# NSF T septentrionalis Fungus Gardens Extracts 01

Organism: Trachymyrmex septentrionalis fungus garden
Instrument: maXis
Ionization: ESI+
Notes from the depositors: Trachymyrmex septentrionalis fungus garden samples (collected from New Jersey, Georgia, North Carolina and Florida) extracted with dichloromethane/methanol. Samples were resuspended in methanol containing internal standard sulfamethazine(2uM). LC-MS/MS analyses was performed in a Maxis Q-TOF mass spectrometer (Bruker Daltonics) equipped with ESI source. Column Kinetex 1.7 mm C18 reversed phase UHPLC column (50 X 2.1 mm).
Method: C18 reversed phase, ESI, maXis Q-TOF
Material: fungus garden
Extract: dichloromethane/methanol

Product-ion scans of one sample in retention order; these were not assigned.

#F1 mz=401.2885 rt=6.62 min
strong (>30%): 401.2875
medium (5-30%): 365.1610 383.1585 399.3053
weak (<5%): 181.1068 195.1182 195.9444 199.1482 205.1599 208.1124 212.1209 216.0873 226.0836 227.1839 235.0976 235.1511 243.0538 254.1250 257.1090 266.1999 267.2043 269.1001 277.0114 309.0467 313.1889 314.1485 315.1705 325.0893 332.1652 343.1308 347.2778 363.1517 366.1658 381.2845 384.1635 399.2486

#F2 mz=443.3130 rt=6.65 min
strong (>30%): 265.1588 343.2054
medium (5-30%): 266.1596 344.2095

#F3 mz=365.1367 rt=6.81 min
strong (>30%): 233.1175 255.2146 260.1419 274.1562 286.1629 348.1967 349.1870 363.1938
medium (5-30%): 185.1303 191.1078 193.1105 195.0312 202.0981 204.0976 211.1478 217.1224 222.0961 232.1103 236.1173 241.1955 244.1088 245.0948 245.1273 245.1517 247.1287 257.1512 271.1619 273.2191 284.3062 286.2560 287.1631 288.1740 321.1525 351.1952 352.2079 362.1896

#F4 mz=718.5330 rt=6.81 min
strong (>30%): 577.5190
medium (5-30%): 184.0760 249.1923 308.2977 313.2687 373.2296 578.5195 579.5215
weak (<5%): 231.2271 239.2412 259.1583 265.2443 549.4802 681.4149 683.3986 715.3442 715.4403

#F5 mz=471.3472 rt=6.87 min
strong (>30%): 175.1095 175.1509 187.1500 189.1640 191.1775 201.1626 205.1555 217.1558 235.1683 425.3395 471.3533
medium (5-30%): 177.1670 191.1044 192.1808 199.1138 199.1474 215.1772 235.2177 236.1729 243.2096 251.2010 261.1851 263.1668 267.2072 277.1563 296.2453 303.1945 311.2295 314.1883 389.3118 395.2938 407.3348 411.2554 427.3629 453.3164 469.3534

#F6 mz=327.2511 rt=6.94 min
strong (>30%): 327.2492
medium (5-30%): 191.1774 204.1115 253.2002 268.2673 279.0996 279.2107 293.2498 301.1431 307.3061 308.2995 325.2132
weak (<5%): 224.1383

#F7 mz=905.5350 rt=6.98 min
strong (>30%): 905.5376
medium (5-30%): 184.0730 337.2696 363.2219 560.3721 621.3053 635.3121 903.4337 903.4917
weak (<5%): 211.1447 227.1401 234.1057 260.2003 285.2422 295.2086 318.1798 321.1893 366.6696 385.2342 399.1792 414.6542 423.1819 447.2544 450.7679 462.0833 481.2749 501.2853 529.2583 534.3890 551.2502 560.0927 584.3190 625.2828 628.2927 636.3115 803.4192

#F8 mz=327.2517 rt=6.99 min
strong (>30%): 327.2498
medium (5-30%): 174.0979 184.1738 191.1829 203.1421 209.1368 213.1333 218.1524 223.1590 231.1164 240.1851 250.1238 250.2658 254.2006 268.2583 268.3004 270.1961 275.1565 283.1645 297.1508 313.2902
weak (<5%): 297.1891 323.3296

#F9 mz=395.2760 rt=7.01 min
strong (>30%): 362.1913 395.2738
medium (5-30%): 173.1343 182.0957 185.1296 189.0759 204.1063 211.1465 213.1218 214.9515 215.0872 219.1208 228.1022 231.0880 236.1420 243.1998 244.1134 245.0937 246.1179 247.1075 248.1156 261.0912 264.1324 265.1429 270.1379 283.0611 295.1475 297.2904 312.0797 315.2697 317.1473 331.2136 360.1591 372.2125 374.1667 383.3179

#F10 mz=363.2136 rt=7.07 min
strong (>30%): 215.0839 216.0957 231.1226 244.1121 245.1171 272.1407
medium (5-30%): 169.0848 179.1385 193.1921 217.0993 218.0911 219.0772 227.0808 227.1497 229.1031 229.1948 230.1030 236.1175 241.0432 241.0789 243.1075 245.9391 246.1048 256.0135 257.2267 265.1005 266.1261 273.1427 274.1571 287.1468 302.2150 341.1496 345.1767 347.1764 349.0786 359.0750

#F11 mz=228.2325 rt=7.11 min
strong (>30%): 215.0859 228.2324
medium (5-30%): 215.1311 216.0932 216.1718
weak (<5%): 226.0805

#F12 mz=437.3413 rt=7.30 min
strong (>30%): 187.1478 189.1651 201.1645 229.1957 256.2135 259.1769 437.3474
medium (5-30%): 175.1499 177.0924 186.1393 200.1025 203.1711 204.1783 205.0468 205.0932 213.1660 217.1970 236.2208 244.1219 247.1700 248.1941 251.1888 253.1926 255.2101 276.1951 279.0439 279.1461 287.2019 289.2178 321.2589 337.2605 345.2208 353.2528 361.2241 391.3362 394.2928

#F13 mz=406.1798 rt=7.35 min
strong (>30%): 334.1540 360.1766
medium (5-30%): 177.0576 184.0687 185.1339 191.1001 193.0990 216.0886 228.0115 229.0745 233.1566 246.0931 250.1628 252.2000 255.1772 257.1154 263.1706 277.1012 278.2497 286.1440 314.0797 324.1033 333.1547 335.0563 341.1210 341.2635 345.1564 345.2136 355.1165 361.1784 362.1813 366.2503 386.3889 390.1996 404.3153 404.3462

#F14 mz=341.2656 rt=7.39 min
strong (>30%): 258.1871 341.2651
medium (5-30%): 132.0690 171.1118 202.0792 259.0698 259.1880 260.1943 282.2825 322.2333
weak (<5%): 241.1580

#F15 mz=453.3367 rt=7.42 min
strong (>30%): 201.1609 239.1832 301.1794 453.3387
medium (5-30%): 173.1329 175.1438 186.1330 187.0757 189.1615 191.1102 197.0920 205.1259 209.1357 211.1234 215.1915 223.1089 225.1251 228.0913 231.0873 247.1174 248.1316 257.1463 279.2073 286.1802 288.2129 299.1966 302.1809 313.2473 357.2415 381.1104 389.3161 406.1221 435.3217 437.3385 438.3595 451.3004

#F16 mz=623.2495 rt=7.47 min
strong (>30%): 545.2173 546.2200 573.2158 605.2402 606.2408 623.2451
medium (5-30%): 184.1264 285.1801 301.2136 323.1978 331.1940 490.2456 491.2432 499.2145 500.2099 501.2284 517.2192 522.0323 529.2236 531.2350 535.2274 547.2197 555.2003 564.2419 565.2687 574.2125 577.2394 593.4371 595.2653 596.2534 607.2498 620.4454 621.3468 621.4135
weak (<5%): 262.1924 333.1972

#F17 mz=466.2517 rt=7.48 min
strong (>30%): 466.2521
medium (5-30%): 244.1109
weak (<5%): 184.0733 195.0785 209.1447 221.0880 232.1144 241.1511 243.1038 243.9739 246.1238 248.1110 256.1146 256.1434 258.1250 269.1990 275.2793 279.1150 280.0861 295.1026 303.0879 334.1557 345.2425 352.1804 360.2071 362.1894 363.6889 388.2050 391.3024 395.2086 407.2665 413.8083 434.1783 446.3436 463.4336 464.3233

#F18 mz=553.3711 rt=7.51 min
strong (>30%): 553.3701
medium (5-30%): 179.0836 185.0939 244.0859 249.0927 265.0987 270.0746 377.2182 401.1647 405.3128 501.2165 504.3326 551.3435
weak (<5%): 203.1131 236.0999 243.1459 244.1699 251.1836 255.0487 271.2123 277.2233 283.1642 293.1808 298.2738 318.1962 318.2294 327.1118 343.2523 349.2705 367.2759 372.2573 427.2774 434.2884 492.3015 515.1920 551.3957

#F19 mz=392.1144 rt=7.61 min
strong (>30%): 336.0481 392.1144
medium (5-30%): 181.1059 183.0831 184.0726 189.1607 201.0348 207.1111 209.0936 211.1127 259.1266 262.1227 276.0975 337.0547 338.0476 341.1874 348.1527 359.1526 375.1693 390.2234
weak (<5%): 166.9902 170.0729 225.1306 232.1262 239.1055 246.0989 250.1357 254.1214 259.2197 276.1294 286.1507 287.1591 357.1512 359.1921 373.1628 377.1886

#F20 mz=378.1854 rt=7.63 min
strong (>30%): 248.1073 262.1233
medium (5-30%): 229.1596 232.1131 233.0828 234.0905 249.1107 263.1259 270.1296 378.1828
weak (<5%): 231.1060

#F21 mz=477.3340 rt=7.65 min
strong (>30%): 477.3329
medium (5-30%): 189.1275 242.1663 243.1051 244.1126 272.1443 307.1107 343.1413 397.3137 475.3107
weak (<5%): 177.1378 184.0752 203.1194 205.0785 207.1131 211.1137 230.1096 239.1855 246.1282 251.0464 255.2070 273.2547 332.2670 344.1452 345.2066 360.1804 362.1573 363.1620 371.2189 371.2581 390.1508 394.2390 441.2546 451.3813 473.2076 474.3621

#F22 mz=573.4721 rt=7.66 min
strong (>30%): 217.1983 235.2070 253.2159
medium (5-30%): 189.1025 189.1598 195.1240 197.0944 203.1770 218.2016 219.0981 222.1192 232.1528 236.2154 251.2029 256.1489 269.2073 285.1251 299.1921 316.1823 359.1918 368.2494 373.2133 378.1790 385.3395 432.2650 442.3526 451.4021 487.4147 488.4138 492.2343 499.2878 505.4229 511.3174 513.3085 538.3738 543.3334

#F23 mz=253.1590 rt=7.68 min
strong (>30%): 210.1069 225.1273 226.1310 253.1616
medium (5-30%): 167.0872 178.0779 179.0935 181.0592 181.1033 183.1258 186.1417 190.0727 191.0815 192.0956 194.1093 195.0813 195.1184 196.0899 199.1465 200.1557 202.0793 205.0995 206.1073 207.1211 220.1201 223.1083 235.1516 238.1389
weak (<5%): 177.0688 197.0896 203.0857 211.1152 219.1259 221.1352 222.1353 251.1374

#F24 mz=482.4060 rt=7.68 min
strong (>30%): 244.1129 245.1153 480.2356 480.2670
medium (5-30%): 187.1510 192.0956 193.0549 199.1142 201.0876 236.1265 243.1039 246.1221 250.1420 256.1044 258.1307 311.1565 315.2251 331.2190 350.1532 351.1546 364.1709 365.1729 375.3002 379.1334 388.2065 389.2281 391.2265 404.3242 421.3377 449.3968 463.2571 465.4845 479.2504 479.2782 479.3110 480.3702

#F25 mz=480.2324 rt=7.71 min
strong (>30%): 244.1129 480.2334
medium (5-30%): 245.1154 256.1156 257.1192 258.1260 350.1534 351.1573 364.1691
weak (<5%): 243.1090

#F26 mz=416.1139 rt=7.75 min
strong (>30%): 167.9917
medium (5-30%): 168.9892 177.1259 191.0860 193.1042 195.1180 211.1491 214.0972 214.1803 223.1235 226.1406 226.1736 231.1122 232.1231 234.1279 236.1097 241.0826 243.1138 245.0993 247.1117 248.0705 263.1001 263.1978 279.0799 303.1848 341.1795 356.2977 359.1960 360.1857 374.2273 389.3469 395.2083 397.2939 400.3644 413.3820 414.4061

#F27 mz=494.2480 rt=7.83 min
strong (>30%): 244.1124 494.2470
medium (5-30%): 245.1151 256.1116 257.1187 258.1238 364.1669 365.1791 378.1828 492.2691
weak (<5%): 243.1030 246.1128

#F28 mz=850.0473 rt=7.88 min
strong (>30%): 807.9995
medium (5-30%): 184.0735 675.9807 808.9993

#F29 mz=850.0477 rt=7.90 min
strong (>30%): 808.0001
medium (5-30%): 184.0728 809.0084

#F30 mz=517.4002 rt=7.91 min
strong (>30%): 189.1624 203.1805 411.3671 479.3435
medium (5-30%): 175.1480 187.1272 190.1674 191.1786 199.1478 205.2076 206.1946 207.1931 217.1936 226.0729 229.1941 231.1741 231.2088 233.2257 245.1632 245.1891 246.2301 249.1815 297.2581 298.2404 300.2321 339.2659 355.2108 367.1469 378.2476 382.2790 402.3037 412.3766 459.2849 499.1946 514.3464 515.3376

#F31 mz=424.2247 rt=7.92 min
strong (>30%): 424.2288
medium (5-30%): 204.0910 214.1642 227.1425 229.1602 231.1186 231.2123 241.1604 251.1507 256.1437 264.1905 294.1664 307.2303 327.2691 355.3215 368.2426 373.3408 388.2648 401.2545 405.2767 422.3844
weak (<5%): 218.0712 255.8023 305.1849 309.1381 363.2923 378.2867 390.4811 411.0005 421.3676

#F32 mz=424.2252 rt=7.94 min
strong (>30%): 424.2220
medium (5-30%): 180.0907 207.1195 215.0892 216.1834 217.0941 226.1770 228.0986 233.1128 242.2098 249.1156 252.1485 254.1586 257.2213 263.1797 264.1155 267.2110 268.1770 270.1554 277.1663 281.2273 284.2032 285.1750 285.2160 296.1246 297.1602 298.1533 300.2065 308.2932 339.3203 340.2160 390.1474 391.1562 405.2489 409.3101 409.3608

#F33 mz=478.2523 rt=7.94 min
strong (>30%): 478.2542
weak (<5%): 191.1806 193.0847 216.0986 217.0834 225.0407 225.1436 227.0135 229.1060 238.1258 244.1124 245.0953 246.1277 249.1534 260.1128 276.0943 277.1118 300.0574 315.1668 332.1515 341.1254 342.1982 346.1796 348.1858 359.1682 360.1376 360.1816 361.1773 362.1876 377.2001 383.3245 413.3716 444.2465 458.3758 475.3680 476.2310

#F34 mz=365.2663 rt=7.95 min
strong (>30%): 231.1162 365.2654
medium (5-30%): 203.0838 214.2139 215.0836 216.0992 217.0961 219.1137 225.0876 230.1151 240.0728 246.1171 247.1304 312.2079 330.1491 362.2927 362.3837 363.1640
weak (<5%): 199.1339 232.1194 233.0993 243.1149 247.0777 254.2363 257.1080 260.1077 261.1038 263.1134 275.1371 280.2355 284.2845 286.1181 296.2955 297.1560 310.1764 329.0813

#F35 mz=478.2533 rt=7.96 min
strong (>30%): 478.2531
medium (5-30%): 244.1118
weak (<5%): 173.1352 183.0783 185.1352 213.1640 217.0956 223.1560 226.0506 226.1711 230.0961 243.1112 243.1442 245.1197 246.1219 259.0698 261.1732 263.0833 263.2419 267.1729 271.1275 278.1295 301.2173 306.2230 327.1573 360.1731 362.1816 363.1943 388.2218 394.1648 419.3559 445.2836 475.3512 476.2376 476.2740 476.3461

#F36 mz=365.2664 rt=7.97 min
strong (>30%): 231.1000 246.1236 365.2659
medium (5-30%): 229.1047 232.1012 247.1293
weak (<5%): 191.0868 200.1155 228.0845 230.0989 242.0785 247.0894 251.1126 363.1647 363.2703

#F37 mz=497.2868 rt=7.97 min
strong (>30%): 497.2915
medium (5-30%): 201.1288 231.1113 244.1131 289.1439 464.2462 494.2721 495.3038 495.3662
weak (<5%): 179.1441 184.0704 199.0804 218.0938 219.0580 219.0936 219.1223 226.1652 232.1412 247.1091 273.1209 323.2609 350.1879 362.1868 364.1715 365.1729 377.1884 402.2285 403.1367 404.3240 405.2299 409.3524 413.3208 416.1471 476.2317 479.2192 495.2492

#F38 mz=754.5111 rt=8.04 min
strong (>30%): 184.0732 219.1755 237.1266 263.2032 277.2202 321.2335 360.1715 367.2531 368.2782 385.1642 411.3157 563.4991 564.5125 711.9570 738.3401 750.5123 751.4607 751.5187 752.5145
medium (5-30%): 189.1771 247.1266 256.1430 274.1425 340.2956 359.1973 362.2268 372.1724 392.2027 407.7346 421.2341 424.2630 437.3025 473.3520 644.3903 671.3802 699.4148

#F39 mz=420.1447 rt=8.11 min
strong (>30%): 284.0569
medium (5-30%): 232.0744 285.0609 286.0531
weak (<5%): 250.0661

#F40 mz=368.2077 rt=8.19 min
strong (>30%): 219.1744
medium (5-30%): 203.1456 220.1744
weak (<5%): 204.1471
